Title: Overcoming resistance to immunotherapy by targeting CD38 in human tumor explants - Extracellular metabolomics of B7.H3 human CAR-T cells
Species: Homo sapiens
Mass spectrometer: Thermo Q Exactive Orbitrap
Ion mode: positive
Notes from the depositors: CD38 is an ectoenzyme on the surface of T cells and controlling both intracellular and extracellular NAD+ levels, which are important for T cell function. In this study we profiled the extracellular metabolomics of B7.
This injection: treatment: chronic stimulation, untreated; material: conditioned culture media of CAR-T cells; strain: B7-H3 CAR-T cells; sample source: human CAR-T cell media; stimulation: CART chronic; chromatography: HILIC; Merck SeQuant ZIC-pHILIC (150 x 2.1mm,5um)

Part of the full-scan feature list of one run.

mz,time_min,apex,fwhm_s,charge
127.093,3.55,2.5e6,15,-
127.126,3.55,1.5e6,9,-
144.066,3.55,1.5e6,16,-
129.091,3.55,1.4e6,19,-
150.066,3.55,9.3e5,14,-
286.104,3.55,7.2e5,14,-
120.068,3.55,7.1e5,13,-
234.085,3.55,5.4e5,14,-
184.133,3.55,4.4e5,26,-
110.073,3.55,4.4e5,19,-
127.124,3.57,1.6e6,16,-
171.094,3.57,1.5e6,16,-
289.103,3.57,1.3e6,17,-
142.086,3.57,6.2e5,49,-
251.055,3.57,5.0e5,17,-
150.103,3.59,9.0e5,29,-
399.128,3.59,4.4e5,10,-
128.071,3.61,2.0e6,21,-
285.108,3.61,1.6e6,26,1
200.103,3.61,7.5e5,35,-
205.064,3.61,5.3e5,21,-
143.082,3.63,3.3e6,5,-
151.061,3.63,2.0e6,8,-
245.066,3.63,1.2e6,13,-
268.082,3.63,8.4e5,16,-
224.053,3.63,7.3e5,14,-
127.083,3.65,3.4e6,5,-
114.068,3.65,4.5e5,15,-
138.019,3.65,4.4e5,9,-
229.118,3.67,3.1e6,20,1
98.071,3.67,2.3e6,5,-
118.123,3.67,1.3e6,17,-
169.050,3.67,8.9e5,14,-
146.027,3.67,8.3e5,23,-
182.045,3.67,7.8e5,12,-
362.152,3.67,7.0e5,13,-
248.076,3.67,5.6e5,12,-
120.044,3.67,5.4e5,24,-
129.087,3.67,5.0e5,17,-
305.086,3.67,4.7e5,16,-
109.072,3.67,4.5e5,15,-
328.120,3.67,4.2e5,8,-
199.080,3.69,4.0e6,14,1
377.146,3.69,2.5e6,24,1
187.060,3.69,2.3e6,14,1
145.072,3.69,2.2e6,15,-
376.143,3.69,4.1e5,24,-
170.096,3.69,4.1e5,21,-
170.074,3.71,3.2e6,16,-
86.060,3.71,1.3e6,22,-
127.103,3.71,4.9e5,20,-
102.066,3.71,4.4e5,20,-
286.140,3.71,4.0e5,73,-
261.121,3.71,3.7e5,46,-
111.055,3.73,3.4e6,25,1
274.055,3.73,2.4e6,16,-
136.087,3.73,2.1e6,17,-
283.104,3.73,1.3e6,19,-
273.059,3.73,8.3e5,12,-
235.069,3.73,7.7e5,15,-
116.046,3.73,7.3e5,16,-
73.040,3.73,5.9e5,16,-
124.076,3.75,3.8e6,15,-
151.062,3.75,3.1e6,16,1
195.077,3.75,3.0e6,34,-
346.144,3.75,1.9e6,10,-
121.040,3.75,6.4e5,23,-
247.144,3.75,4.6e5,20,-
106.065,3.75,4.5e5,20,-
248.139,3.75,3.7e5,29,-
195.081,3.77,9.7e5,15,-
73.076,3.77,9.1e5,6,-
118.065,3.77,8.0e5,16,-
122.060,3.77,5.1e5,16,-
240.142,3.77,4.3e5,25,-
434.137,3.77,4.1e5,16,-
250.127,3.77,3.7e5,23,-
162.055,3.79,1.2e6,13,-
139.050,3.79,7.7e5,31,-
177.066,3.79,5.6e5,19,-
231.098,3.81,3.2e6,36,-
196.078,3.81,3.2e6,19,-
308.094,3.81,2.9e6,10,1
99.055,3.81,1.7e6,12,-
170.140,3.81,9.2e5,13,-
307.097,3.81,6.8e5,9,-
312.130,3.82,1.0e6,19,-
198.087,3.82,7.1e5,19,-
75.055,3.82,6.4e5,9,-
322.104,3.82,4.9e5,27,-
190.071,3.82,3.9e5,32,-
131.034,3.84,1.4e6,13,-
230.139,3.84,4.4e5,21,-
170.092,3.86,3.0e6,15,-
249.124,3.86,2.8e6,19,-
127.050,3.86,2.3e6,8,-
101.071,3.86,1.9e6,8,-
286.092,3.86,1.8e6,16,1
126.103,3.86,1.5e6,5,-
209.102,3.86,1.2e6,34,-
